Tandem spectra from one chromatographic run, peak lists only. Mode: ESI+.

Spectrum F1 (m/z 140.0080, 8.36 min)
80.9161[14]; 140.0083[100]

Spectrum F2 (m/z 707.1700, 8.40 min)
80.9181[11]; 123.0951[12]; 165.0304[9]; 184.8733[13]; 203.0098[9]; 211.1139[9]; 271.0953[9]; 271.1218[8]; 285.9898[9]; 355.0712[9]; 368.1778[9]; 390.9046[10]; 421.2151[9]; 459.9963[9]; 476.1585[9]; 531.7131[9]; 705.3665[10]; 707.1757[100]

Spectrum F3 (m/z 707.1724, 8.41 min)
82.0409[2]; 82.9130[2]; 165.0275[2]; 208.0177[4]; 253.0854[3]; 279.9698[3]; 284.8074[3]; 313.1832[3]; 343.0061[4]; 373.0992[4]; 404.2034[3]; 445.1126[5]; 499.4496[3]; 537.1817[3]; 541.1521[3]; 630.5245[2]; 705.3665[3]; 707.1669[100]

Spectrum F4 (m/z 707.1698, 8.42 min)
80.9161[1]; 104.9618[1]; 252.9484[1]; 268.9862[1]; 281.0287[1]; 285.0007[2]; 295.2202[1]; 299.0477[1]; 327.1552[1]; 339.0824[1]; 342.0332[1]; 355.0661[1]; 356.0638[1]; 367.2553[1]; 373.0952[2]; 521.2649[1]; 703.4971[2]; 707.1704[100]

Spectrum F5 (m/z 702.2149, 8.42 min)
149.0218[27]; 151.0162[28]; 207.0154[36]; 223.0457[89]; 225.0302[41]; 266.9807[52]; 281.0375[74]; 297.0697[100]; 299.0486[69]; 341.0060[38]; 355.0593[62]; 356.0599[62]; 359.0223[53]; 371.0898[92]; 372.0891[33]; 429.0880[76]; 445.1128[83]; 447.1148[46]

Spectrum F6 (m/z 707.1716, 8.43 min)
223.0459[1]; 248.9749[1]; 285.0007[1]; 298.0733[1]; 299.0567[1]; 335.1661[1]; 371.0923[2]; 372.0901[1]; 373.0876[2]; 374.0922[1]; 431.0910[1]; 433.0661[1]; 445.1082[1]; 447.1143[1]; 448.1179[1]; 521.1404[1]; 602.8472[1]; 707.1705[100]

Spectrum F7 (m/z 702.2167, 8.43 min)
223.0447[40]; 225.0247[19]; 266.9853[42]; 267.9850[21]; 281.0348[31]; 283.0335[17]; 297.0717[35]; 299.0450[20]; 341.0086[18]; 355.0582[62]; 371.0933[100]; 372.0934[39]; 373.0951[24]; 429.0892[21]; 430.0787[16]; 445.1130[35]; 446.1132[25]; 447.1072[19]

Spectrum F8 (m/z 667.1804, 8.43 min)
147.0413[44]; 147.9792[17]; 149.0198[18]; 184.8635[22]; 221.0706[20]; 225.0195[16]; 239.0827[18]; 266.9860[17]; 284.9969[21]; 299.0515[28]; 355.0634[56]; 356.0568[29]; 359.0190[28]; 360.0225[16]; 361.0142[19]; 429.0835[100]; 430.0801[38]; 431.0797[27]

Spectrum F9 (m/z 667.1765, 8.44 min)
132.9619[15]; 147.0401[20]; 207.0117[20]; 208.0094[15]; 211.0683[16]; 221.0656[20]; 225.0273[28]; 335.8202[19]; 355.0524[19]; 356.0691[17]; 361.0180[34]; 400.9788[21]; 429.0832[100]; 430.0869[35]; 431.0746[27]; 552.0098[17]; 569.5352[16]; 665.4293[16]

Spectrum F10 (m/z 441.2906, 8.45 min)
90.9482[13]; 125.0419[15]; 137.0336[27]; 177.0686[15]; 181.0608[18]; 216.9010[13]; 229.0309[13]; 237.0963[18]; 251.1457[15]; 284.1054[14]; 323.1451[17]; 367.2107[16]; 371.0725[15]; 384.1678[14]; 427.0635[16]; 439.1887[16]; 439.2244[25]; 441.2906[100]

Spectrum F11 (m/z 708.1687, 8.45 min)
100.0554[4]; 123.0158[6]; 123.0486[4]; 187.1248[4]; 210.0101[4]; 236.1124[4]; 311.1115[4]; 378.2707[4]; 382.1806[4]; 484.6696[4]; 503.4374[4]; 507.4143[5]; 538.4896[4]; 631.5169[8]; 636.5469[4]; 642.6363[5]; 706.4183[4]; 708.1709[100]

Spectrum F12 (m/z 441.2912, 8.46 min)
97.0397[11]; 110.9782[8]; 170.0717[7]; 177.0637[8]; 193.1047[11]; 209.0931[9]; 236.1244[8]; 237.1275[8]; 250.8605[7]; 257.0183[8]; 268.8491[7]; 322.1533[8]; 331.1900[7]; 383.2084[12]; 395.3161[11]; 439.1750[9]; 439.2639[8]; 441.2918[100]

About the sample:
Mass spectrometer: maXis
Study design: Evaluation of a fecal sampling kit by LC-MS, comparing swab storage solutions of 95% versus 100% ethanol. Kit components (swabs, solutions) and solvents were run as blanks alongside human fecal swab samples.
Run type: blank
Title: 20200205 FecalKit LCMS Evaluation
Keywords: fecal, swabs
